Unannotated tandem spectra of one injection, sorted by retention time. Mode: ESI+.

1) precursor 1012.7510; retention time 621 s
116.9682 (2), 195.0364 (52), 196.0369 (5), 523.4572 (4), 549.4958 (2), 639.5493 (2), 651.5510 (2), 665.5344 (3), 822.7479 (5), 822.7753 (2), 828.7302 (4), 853.7021 (4), 854.7253 (24), 854.7778 (2), 891.7410 (2), 892.7432 (4), 925.7789 (2), 927.7374 (23), 927.7810 (2), 929.7660 (1), 930.7499 (37), 930.8024 (5), 952.6814 (2), 953.7065 (29), 953.7556 (3), 954.7292 (2), 954.7610 (10), 1012.7388 (100)

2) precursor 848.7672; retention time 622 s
121.1023 (1), 211.2066 (1), 237.2214 (4), 239.2374 (4), 247.2422 (2), 263.2361 (1), 265.2527 (7), 311.2571 (1), 313.2736 (4), 339.2890 (3), 523.4694 (1), 547.4683 (2), 547.7285 (3), 549.4830 (100), 550.4713 (2), 550.6849 (2), 551.0211 (6), 551.3765 (1), 551.5005 (32), 573.6592 (3), 575.4979 (98), 577.0715 (3), 577.5131 (80), 603.5292 (56), 813.7270 (2), 831.7385 (18), 846.0427 (7), 848.7619 (42)

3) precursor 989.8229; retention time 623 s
59.0634 (4), 549.4830 (3), 575.4958 (3), 575.5214 (2), 577.5176 (2), 827.7078 (3), 855.7174 (2), 869.6815 (1), 870.6899 (1), 904.7390 (4), 904.7667 (2), 929.7025 (100), 929.7896 (1), 930.7124 (19), 989.8212 (87)

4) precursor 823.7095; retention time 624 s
211.2063 (1), 239.2380 (2), 265.2537 (1), 313.2744 (1), 521.4551 (2), 522.4586 (4), 523.4717 (47), 524.4752 (75), 549.4875 (62), 550.4902 (100), 551.5019 (15), 552.5063 (28), 577.5186 (33), 578.5217 (70), 580.5364 (1), 606.5529 (2), 806.7262 (4), 821.1155 (2)

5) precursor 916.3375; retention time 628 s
59.0638 (3), 609.8743 (1), 610.8701 (10), 611.8759 (83), 612.8825 (76), 613.8885 (33), 614.8909 (4), 913.3921 (1), 916.3320 (100)

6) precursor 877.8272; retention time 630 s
59.0636 (2), 263.2376 (2), 264.2414 (3), 265.2494 (3), 266.2547 (2), 313.2743 (1), 314.2776 (2), 339.2858 (1), 340.2933 (1), 552.5025 (2), 553.5089 (1), 574.4904 (1), 575.5001 (13), 576.5056 (49), 577.5103 (91), 578.5158 (100), 579.5240 (79), 580.5280 (60), 581.5408 (1), 601.5157 (9), 602.5217 (46), 603.5247 (90), 604.5282 (81), 605.5399 (7), 606.5426 (6), 842.7539 (4), 860.7658 (26), 874.9753 (4)

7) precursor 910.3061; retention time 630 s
563.5054 (1), 575.5159 (1), 576.5067 (1), 577.5151 (2), 578.5185 (4), 579.5255 (4), 580.5181 (1), 580.5355 (2), 589.5260 (1), 591.5226 (1), 603.5235 (3), 604.5265 (3), 604.8375 (1), 605.8395 (17), 606.5737 (1), 606.8459 (20), 607.8497 (19), 608.8589 (16), 608.9326 (1), 609.8689 (13), 610.8693 (10), 611.8765 (6), 612.8799 (4), 613.8636 (1), 613.8908 (1), 907.3914 (1), 910.2976 (100)

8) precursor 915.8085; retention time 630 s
59.0641 (25), 609.8651 (1), 610.8697 (10), 611.8780 (21), 612.8847 (16), 613.8883 (6), 614.8901 (1), 897.8733 (1), 898.7855 (1), 912.8601 (2), 915.8052 (100)

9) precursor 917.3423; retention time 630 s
59.0635 (1), 611.8782 (11), 612.8837 (94), 613.8906 (62), 614.8937 (6), 914.3948 (1), 917.3403 (100)

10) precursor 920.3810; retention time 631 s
612.8853 (3), 613.8899 (35), 614.8943 (88), 615.8980 (100), 616.8963 (4)

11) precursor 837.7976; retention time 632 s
239.2367 (1), 265.2525 (1), 313.2733 (1), 523.4715 (1), 524.4721 (3), 535.4689 (2), 536.4794 (3), 537.4856 (35), 538.4899 (67), 549.4862 (8), 550.4867 (17), 551.5002 (11), 552.5048 (23), 563.5013 (50), 564.5052 (100), 565.5168 (4), 566.5186 (9), 577.5168 (26), 578.5206 (57), 580.5389 (2), 591.5317 (4), 592.5324 (12), 820.7403 (3), 835.0640 (1)

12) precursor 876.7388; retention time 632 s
263.2372 (3), 264.2409 (2), 265.2508 (2), 266.2555 (1), 313.2733 (2), 314.2759 (2), 339.2886 (2), 340.2904 (2), 551.4976 (2), 552.5052 (4), 553.5061 (4), 574.4869 (3), 575.5001 (28), 576.5044 (74), 577.5095 (100), 578.5187 (70), 579.5222 (71), 580.5344 (2), 581.5358 (2), 589.5153 (2), 601.5162 (22), 602.5191 (77), 603.5232 (94), 604.5319 (7), 605.5384 (8), 841.7500 (5), 859.7602 (24), 873.9667 (4)

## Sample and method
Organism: Homo sapiens
Material: fasted plasma
Method: positive mode QTOF
Clinical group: healthy control
Title: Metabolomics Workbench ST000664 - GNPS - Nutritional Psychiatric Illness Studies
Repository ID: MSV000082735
